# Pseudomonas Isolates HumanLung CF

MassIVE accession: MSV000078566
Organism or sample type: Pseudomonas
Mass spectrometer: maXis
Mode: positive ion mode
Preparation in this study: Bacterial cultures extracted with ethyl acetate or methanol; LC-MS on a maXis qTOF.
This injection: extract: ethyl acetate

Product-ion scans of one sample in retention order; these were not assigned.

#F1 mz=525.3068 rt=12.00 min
156.987(16) 190.955(18) 209.048(25) 218.923(17) 231.092(23) 256.276(21) 257.267(22) 271.323(19)
274.175(21) 320.871(16) 322.656(15) 360.097(21) 371.218(17) 378.332(16) 389.850(19) 403.157(17)
405.193(17) 412.822(23) 455.315(16) 456.317(17) 480.512(38) 481.248(17) 482.519(16) 511.363(18)
522.321(22) 522.598(100) 523.250(17) 523.599(65)

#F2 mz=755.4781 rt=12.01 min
655.325(4) 695.347(7) 709.382(4) 710.385(33) 711.381(100) 712.382(54) 713.387(21)

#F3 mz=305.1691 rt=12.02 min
129.986(38) 133.965(26) 161.019(31) 172.865(39) 202.858(33) 205.063(32) 223.197(35) 266.725(29)
278.123(32) 286.183(28) 303.102(100) 303.138(65)

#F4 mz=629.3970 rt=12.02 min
109.096(59) 158.958(52) 186.092(51) 226.958(59) 256.180(61) 283.263(52) 315.150(62) 321.188(72)
341.308(73) 360.939(55) 385.266(55) 415.287(79) 422.912(80) 426.278(70) 462.778(52) 492.888(75)
512.474(55) 531.107(59) 542.285(77) 544.325(58) 556.306(55) 561.419(73) 573.776(54) 626.464(62)
627.365(100) 627.491(70) 627.776(56) 627.882(69)

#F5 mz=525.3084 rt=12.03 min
107.073(28) 161.064(27) 184.140(27) 184.890(38) 226.953(27) 254.872(29) 270.278(36) 288.190(31)
300.174(27) 320.861(31) 325.018(30) 325.079(39) 327.066(28) 355.239(27) 391.902(30) 422.368(31)
452.778(33) 456.843(35) 480.520(50) 481.512(41) 492.283(32) 496.122(33) 503.984(33) 506.743(28)
522.600(84) 523.263(43) 523.421(42) 523.597(100)

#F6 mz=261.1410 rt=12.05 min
61.967(39) 91.039(46) 96.098(32) 98.041(35) 109.073(32) 130.018(33) 133.054(36) 146.058(65)
147.065(47) 162.053(31) 173.103(31) 175.063(100) 176.064(60) 181.153(54) 187.059(39) 188.071(33)
212.752(49) 218.157(33) 250.958(42) 256.221(38) 258.993(51) 259.082(23) 259.112(39) 259.150(35)
259.214(67)

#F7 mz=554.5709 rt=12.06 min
122.095(15) 146.851(14) 183.105(17) 215.065(15) 215.089(18) 223.973(16) 251.056(15) 265.963(19)
270.280(57) 271.277(23) 283.259(17) 286.190(16) 289.295(14) 298.307(23) 302.187(19) 311.295(100)
352.896(22) 362.921(15) 368.271(14) 470.203(15) 479.255(14) 506.662(15) 508.446(18) 516.703(17)
551.354(63) 551.630(33) 551.822(37) 552.353(70)

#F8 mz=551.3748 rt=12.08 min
107.961(22) 116.079(23) 141.058(23) 218.925(27) 225.128(26) 232.125(24) 245.810(23) 265.113(22)
270.280(42) 283.265(45) 287.137(22) 288.150(23) 288.285(22) 298.309(26) 311.293(100) 349.183(21)
371.248(27) 419.360(22) 420.347(28) 426.217(27) 465.243(36) 467.189(22) 472.991(22) 479.190(24)
481.259(66) 482.278(44) 487.418(24) 549.470(22)

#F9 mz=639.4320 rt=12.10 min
135.003(70) 226.953(100) 227.952(45) 255.143(44) 265.967(49) 271.065(48) 271.173(43) 283.269(41)
286.289(44) 307.112(39) 315.173(44) 378.983(43) 438.279(43) 441.302(60) 442.325(41) 467.315(50)
481.240(48) 481.280(46) 509.934(43) 512.291(52) 558.850(45) 569.318(90) 570.314(93) 590.648(39)
607.396(83) 637.166(43) 637.385(84) 637.551(40)

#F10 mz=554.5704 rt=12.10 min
135.006(17) 158.967(18) 194.985(17) 216.923(16) 243.117(17) 252.990(19) 255.023(16) 270.279(76)
271.289(18) 271.334(16) 283.260(24) 311.298(100) 312.293(44) 352.899(26) 414.725(19) 420.968(19)
441.200(17) 467.160(18) 484.248(16) 485.286(22) 496.261(17) 551.353(67) 551.417(17) 551.637(46)
551.830(29) 552.363(60) 552.646(36) 552.826(22)

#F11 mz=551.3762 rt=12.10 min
106.088(28) 187.065(28) 226.965(29) 261.163(25) 270.281(100) 271.283(25) 275.092(30) 281.058(27)
283.266(27) 286.171(29) 289.286(30) 298.224(26) 298.312(44) 305.166(26) 311.295(70) 313.332(25)
324.198(25) 339.239(25) 371.245(25) 438.246(29) 453.199(28) 481.260(92) 482.267(37) 505.188(27)
513.842(34) 544.267(31) 548.630(28) 549.334(43)

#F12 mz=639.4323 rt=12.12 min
133.984(52) 233.102(54) 283.261(100) 342.202(59) 362.924(58) 365.155(63) 375.199(52) 385.240(54)
395.219(57) 398.131(52) 400.322(63) 417.931(51) 421.257(54) 440.952(51) 441.931(54) 466.802(53)
507.183(52) 513.318(64) 554.324(56) 569.324(84) 570.289(77) 571.378(51) 583.819(56) 607.388(52)
636.411(54) 637.356(95) 637.416(54) 637.538(81)

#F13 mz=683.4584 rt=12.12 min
127.043(31) 195.062(33) 226.949(41) 270.135(25) 279.192(34) 289.208(28) 294.920(36) 379.943(26)
412.846(26) 412.955(39) 479.957(29) 498.959(30) 515.326(40) 523.487(35) 529.028(29) 542.633(28)
543.983(26) 547.464(26) 603.515(29) 611.405(28) 613.346(34) 617.508(100) 618.510(31) 619.396(25)
671.681(36) 679.418(28) 681.409(63) 681.502(32)

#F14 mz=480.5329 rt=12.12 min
158.161(22) 167.027(18) 209.039(19) 211.023(19) 218.123(18) 226.949(23) 242.279(21) 256.267(35)
258.260(18) 279.006(26) 287.070(18) 372.173(18) 376.349(28) 381.212(22) 381.990(18) 385.865(20)
408.021(25) 411.215(24) 413.161(23) 416.330(24) 441.298(100) 442.306(38) 455.055(17) 460.419(20)
474.299(20) 477.024(24) 477.328(21) 478.807(20)

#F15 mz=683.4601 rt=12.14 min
71.015(36) 148.117(26) 155.069(24) 226.952(28) 233.978(30) 305.148(24) 316.170(24) 383.142(27)
399.208(26) 401.106(30) 429.282(26) 441.245(26) 444.184(24) 447.069(24) 481.244(25) 494.281(25)
530.439(29) 546.971(25) 613.335(63) 615.175(26) 617.511(31) 637.406(24) 657.381(25) 674.887(28)
679.477(30) 681.332(26) 681.420(100) 681.569(51)

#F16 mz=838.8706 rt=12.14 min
129.986(9) 133.089(11) 158.969(18) 199.098(9) 211.101(9) 226.950(100) 227.956(11) 245.966(12)
266.039(14) 294.940(14) 314.213(11) 362.922(14) 430.915(29) 462.864(10) 499.899(10) 529.995(9)
566.890(31) 575.506(14) 617.388(9) 634.888(30) 635.067(10) 635.950(13) 702.870(17) 703.881(11)
706.456(10) 710.375(10) 771.480(27) 835.593(10)

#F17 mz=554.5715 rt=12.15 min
199.099(24) 226.947(46) 270.278(87) 271.279(27) 283.270(23) 287.137(18) 288.288(26) 291.089(23)
298.178(23) 298.310(23) 311.294(100) 312.293(25) 314.993(19) 315.173(18) 353.068(19) 431.160(18)
442.207(18) 465.067(18) 465.266(22) 511.381(19) 519.331(27) 545.413(18) 550.298(19) 551.357(88)
551.626(49) 552.293(38) 552.363(41) 552.640(18)

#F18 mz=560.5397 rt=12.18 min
162.941(75) 184.068(72) 258.274(59) 261.134(62) 280.254(71) 284.910(68) 285.170(63) 357.147(69)
368.887(79) 410.913(65) 423.216(63) 448.674(100) 456.352(66) 491.248(54) 493.884(69) 495.176(68)
501.721(69) 502.883(59) 517.497(63) 519.912(63) 530.321(56) 543.515(54) 551.303(59) 555.070(66)
557.327(68) 557.526(60) 558.384(59) 558.495(68)

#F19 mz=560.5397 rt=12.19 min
136.074(43) 139.071(48) 198.115(53) 226.952(100) 247.821(45) 266.158(40) 270.981(45) 271.905(51)
281.288(40) 308.055(51) 353.230(49) 361.118(48) 366.907(46) 389.337(53) 422.884(53) 423.135(40)
464.888(57) 481.979(47) 495.138(44) 501.381(55) 515.317(81) 515.363(40) 517.321(52) 547.335(40)
554.452(43) 557.412(64) 558.357(83) 558.397(44)

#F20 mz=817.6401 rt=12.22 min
129.989(8) 158.092(7) 177.116(9) 217.099(12) 226.955(12) 260.103(7) 270.978(7) 272.075(7)
286.178(8) 302.129(8) 339.298(7) 340.296(9) 342.244(8) 364.084(8) 366.979(7) 387.215(7)
406.954(11) 426.970(12) 432.918(7) 455.315(8) 474.933(8) 575.499(11) 576.515(12) 597.884(10)
662.965(9) 678.908(9) 813.483(7) 815.516(100)

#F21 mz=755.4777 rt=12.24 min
695.346(7) 709.381(4) 710.383(43) 711.381(100) 712.384(69) 713.384(20)

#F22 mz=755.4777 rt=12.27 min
694.347(4) 695.347(10) 710.386(43) 711.380(100) 712.383(58) 713.385(16)

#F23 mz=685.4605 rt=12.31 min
111.038(6) 111.111(6) 171.063(7) 174.930(7) 194.068(7) 199.101(6) 221.083(6) 226.950(11)
227.951(7) 237.233(7) 298.291(6) 341.025(6) 342.250(6) 347.174(6) 387.864(8) 442.365(6)
466.875(6) 549.253(7) 549.498(8) 570.873(7) 613.330(8) 643.383(8) 681.429(13) 682.432(9)
682.547(7) 683.374(6) 683.437(100) 683.873(6)

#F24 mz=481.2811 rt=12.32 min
108.078(53) 134.999(48) 178.031(40) 210.122(61) 226.955(49) 256.263(47) 271.159(43) 277.725(60)
288.724(57) 295.190(44) 382.343(43) 411.218(63) 414.258(43) 417.406(47) 418.313(51) 440.075(66)
441.291(100) 441.337(95) 442.295(43) 442.347(38) 462.273(78) 478.299(43) 479.241(79)

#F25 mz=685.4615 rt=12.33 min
47.054(4) 164.013(6) 177.010(4) 265.959(7) 284.275(5) 320.297(4) 337.244(5) 362.938(5)
395.293(5) 404.912(5) 429.072(5) 452.791(4) 468.549(4) 531.355(4) 547.476(4) 549.504(6)
617.506(8) 619.523(6) 643.389(5) 644.386(8) 649.406(5) 650.066(4) 663.107(5) 681.429(8)
681.471(5) 682.428(5) 683.433(100) 683.543(4)

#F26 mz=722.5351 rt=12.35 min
132.993(8) 174.933(5) 200.780(7) 226.950(13) 270.986(6) 282.276(7) 298.941(7) 315.218(5)
364.923(5) 400.389(8) 415.198(6) 420.885(7) 423.235(6) 430.916(9) 441.299(6) 464.333(6)
495.267(7) 557.180(7) 561.500(8) 577.515(7) 578.525(8) 586.977(5) 605.922(7) 685.013(5)
685.435(100) 685.857(6) 686.433(41) 709.382(6)

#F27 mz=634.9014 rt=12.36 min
90.976(12) 158.963(38) 182.976(11) 226.953(62) 247.219(11) 273.882(11) 291.204(10) 294.947(27)
301.159(11) 317.933(11) 362.927(72) 363.947(11) 429.207(10) 430.913(100) 431.915(18) 439.199(11)
453.227(11) 462.153(11) 498.092(11) 498.903(11) 505.253(10) 569.316(39) 577.404(10) 589.312(16)
593.333(10) 615.554(10) 632.377(11) 632.419(12)

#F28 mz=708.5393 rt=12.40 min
383.140(4) 439.201(23) 440.204(6) 495.265(100) 496.268(39) 551.327(44) 552.329(18) 553.333(5)
607.391(19) 608.385(8) 663.453(69) 664.455(31) 665.454(8)

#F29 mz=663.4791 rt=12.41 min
226.951(24) 233.177(9) 244.168(7) 256.912(7) 262.969(9) 305.871(8) 307.113(9) 324.907(9)
341.098(8) 362.928(12) 383.143(30) 397.269(9) 401.950(7) 439.203(43) 440.208(18) 495.267(100)
495.334(7) 496.267(31) 497.273(7) 523.468(7) 551.329(20) 558.838(8) 607.386(39) 608.250(7)
608.383(9) 609.386(10) 659.626(8) 661.388(13)

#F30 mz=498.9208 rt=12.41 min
73.976(5) 90.986(5) 142.059(5) 158.962(20) 164.938(4) 226.951(100) 227.956(11) 265.965(6)
273.128(5) 281.881(6) 294.941(12) 305.986(6) 341.187(5) 353.231(4) 362.927(18) 363.930(5)
369.234(5) 380.097(5) 427.235(4) 433.264(4) 434.130(4) 455.305(8) 456.325(4) 463.764(6)
495.559(5) 497.241(7)

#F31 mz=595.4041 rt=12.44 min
158.960(33) 183.105(35) 226.951(57) 233.919(36) 270.985(36) 282.051(36) 298.310(34) 325.161(34)
326.023(31) 327.170(29) 362.927(35) 372.333(36) 379.326(31) 391.906(53) 445.248(40) 460.285(31)
493.948(43) 525.285(100) 526.286(52) 529.311(42) 532.291(29) 548.031(31) 562.352(38) 564.600(32)
592.334(31) 592.533(30) 593.367(55) 593.620(30)

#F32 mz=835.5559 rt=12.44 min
158.101(4) 158.962(7) 171.059(5) 172.092(4) 173.078(100) 174.081(11) 197.990(4) 226.951(33)
248.028(7) 274.099(4) 297.100(4) 359.756(4) 430.917(9) 504.810(4) 566.881(14) 634.874(12)
702.860(9) 764.495(7) 771.476(5) 832.497(6) 833.308(4) 833.584(5) 833.639(5)

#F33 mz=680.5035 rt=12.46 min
60.053(7) 176.782(7) 226.947(9) 271.008(6) 383.137(9) 384.137(8) 400.980(6) 439.206(26)
440.204(7) 493.749(9) 495.265(83) 496.266(19) 497.272(14) 514.444(6) 535.472(9) 542.947(7)
551.328(28) 552.328(16) 571.177(6) 607.383(9) 608.391(8) 613.343(12) 663.455(100) 664.454(41)
665.029(7) 665.464(9) 677.486(7) 678.464(8)

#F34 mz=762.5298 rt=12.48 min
96.047(28) 97.080(27) 124.936(29) 158.978(35) 167.980(88) 177.158(28) 184.070(72) 185.991(28)
218.913(27) 226.949(40) 242.985(30) 244.934(27) 265.968(31) 327.223(63) 415.217(57) 441.238(61)
466.328(36) 478.232(30) 480.238(70) 506.267(46) 589.515(29) 634.889(30) 719.451(41) 720.464(43)
721.476(29) 759.436(45) 760.482(100) 760.587(55)

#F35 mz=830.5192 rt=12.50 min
164.129(11) 173.077(39) 174.079(10) 185.988(20) 216.923(16) 226.024(9) 227.960(10) 270.985(10)
301.211(14) 327.223(19) 435.184(13) 458.264(12) 480.251(14) 481.245(10) 504.020(10) 556.875(14)
647.471(12) 692.433(12) 720.455(10) 720.501(12) 760.486(25) 762.501(100) 763.502(41) 764.516(14)
766.474(14) 827.501(14) 827.699(13) 828.709(15)

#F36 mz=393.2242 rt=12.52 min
204.200(4) 226.967(4) 237.120(4) 258.012(4) 317.794(5) 321.165(5) 325.088(4) 391.209(5)
391.296(4) 393.224(100)

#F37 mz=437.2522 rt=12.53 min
184.896(6) 227.204(6) 240.277(7) 269.142(5) 314.151(5) 315.164(6) 353.680(6) 354.140(7)
391.717(7) 423.739(6) 434.220(5) 435.238(16) 435.281(5) 435.355(6) 437.252(100)

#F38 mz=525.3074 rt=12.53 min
110.111(8) 121.988(6) 173.087(6) 203.132(9) 216.922(7) 287.182(7) 287.206(8) 294.122(7)
384.189(7) 403.864(8) 409.203(9) 411.755(7) 442.755(8) 456.326(8) 522.625(11) 523.207(7)
523.302(4) 523.463(7) 523.617(8) 525.307(100)
